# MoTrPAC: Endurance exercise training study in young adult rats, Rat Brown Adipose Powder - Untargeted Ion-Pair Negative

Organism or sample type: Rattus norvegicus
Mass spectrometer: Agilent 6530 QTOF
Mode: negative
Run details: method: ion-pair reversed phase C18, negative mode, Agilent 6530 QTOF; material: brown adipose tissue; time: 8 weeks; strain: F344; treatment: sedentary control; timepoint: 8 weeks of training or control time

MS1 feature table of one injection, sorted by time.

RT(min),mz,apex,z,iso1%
12.79,583.028,2.5e3,-,-
12.80,309.102,2.8e3,-,-
12.80,525.030,2.6e3,-,-
12.82,527.032,3.3e3,-,-
12.82,577.035,3.2e3,-,-
12.82,571.036,2.7e3,-,-
12.84,313.111,2.6e3,-,-
12.84,567.034,2.6e3,-,-
12.84,431.288,2.5e3,-,-
12.85,886.163,5.3e3,1,39
12.85,481.021,3.0e3,-,-
12.85,387.023,2.5e3,-,-
12.85,403.014,2.4e3,-,-
12.85,431.020,2.3e3,-,-
12.87,477.025,2.8e3,-,-
12.87,405.016,2.7e3,-,-
12.87,581.030,2.4e3,-,-
12.89,491.024,3.0e3,-,-
12.89,483.028,2.7e3,1,42
12.89,593.038,2.7e3,-,-
12.90,423.010,3.9e3,-,-
12.90,511.030,3.3e3,-,-
12.90,443.019,2.4e3,-,-
12.92,469.025,4.8e3,-,-
12.92,499.018,4.0e3,-,-
12.92,401.338,3.8e3,-,-
12.92,529.028,3.7e3,-,-
12.92,400.244,2.9e3,-,-
12.92,870.259,2.7e3,-,-
12.92,475.015,2.5e3,-,-
12.92,587.038,2.3e3,-,-
12.94,561.033,4.0e3,1,40
12.94,569.034,3.2e3,-,-
12.94,479.024,3.1e3,-,-
12.94,521.028,2.9e3,-,-
12.94,573.036,2.8e3,-,-
12.94,645.028,2.7e3,-,-
12.94,1160.679,2.4e3,-,-
12.95,523.021,3.4e3,-,-
12.95,495.025,3.0e3,-,-
12.95,585.039,2.7e3,-,-
12.95,391.004,2.6e3,-,-
12.95,433.012,2.6e3,-,-
12.99,543.028,3.6e3,-,-
13.00,497.022,3.7e3,-,-
13.00,630.306,3.6e3,-,-
13.00,541.030,2.9e3,1,54
13.00,589.035,2.8e3,-,-
13.00,605.039,2.8e3,-,-
13.00,409.004,2.3e3,-,-
13.02,558.328,5.6e3,-,-
13.02,441.004,3.9e3,-,-
13.02,428.276,3.8e3,-,-
13.02,440.225,3.0e3,-,-
13.02,663.028,3.0e3,-,-
13.02,415.014,2.7e3,-,-
13.02,671.035,2.4e3,-,-
13.02,675.034,2.3e3,-,-
13.04,515.020,4.8e3,-,-
13.04,533.030,4.3e3,-,-
13.04,565.034,3.6e3,-,-
13.04,659.032,3.3e3,-,-
13.04,459.010,3.0e3,-,-
13.04,445.014,2.5e3,-,-
13.04,363.004,2.3e3,-,-
13.05,677.038,3.5e3,-,-
13.05,503.017,3.3e3,-,-
13.05,437.021,3.3e3,-,-
13.05,559.034,3.3e3,1,52
13.05,252.073,3.3e3,-,-
13.05,439.012,3.0e3,-,-
13.05,457.014,2.5e3,-,-
13.05,417.012,2.3e3,-,-
13.07,519.027,5.1e3,-,-
13.07,577.035,3.8e3,-,-
13.07,545.029,3.8e3,-,-
13.07,563.029,3.6e3,-,-
13.07,449.018,3.3e3,-,-
13.07,435.013,2.6e3,-,-
13.07,447.017,2.6e3,-,-
13.09,529.034,4.4e3,-,-
13.09,455.016,4.1e3,-,-
13.09,509.025,3.4e3,1,38
13.09,625.042,2.9e3,-,-
13.09,585.031,2.9e3,-,-
13.09,699.043,2.6e3,-,-
13.09,343.260,2.5e3,-,-
13.09,419.003,2.4e3,-,-
13.10,143.108,6.1e3,-,-
13.10,505.015,5.0e3,-,-
13.10,487.020,4.8e3,-,-
13.10,465.019,3.8e3,-,-
13.10,485.016,3.3e3,-,-
13.10,493.022,3.3e3,-,-
13.10,332.183,2.9e3,-,-
13.10,542.332,2.7e3,-,-
13.10,413.008,2.7e3,-,-
13.10,689.034,2.7e3,-,-
13.12,385.271,5.7e3,-,-
13.12,551.028,4.5e3,-,-
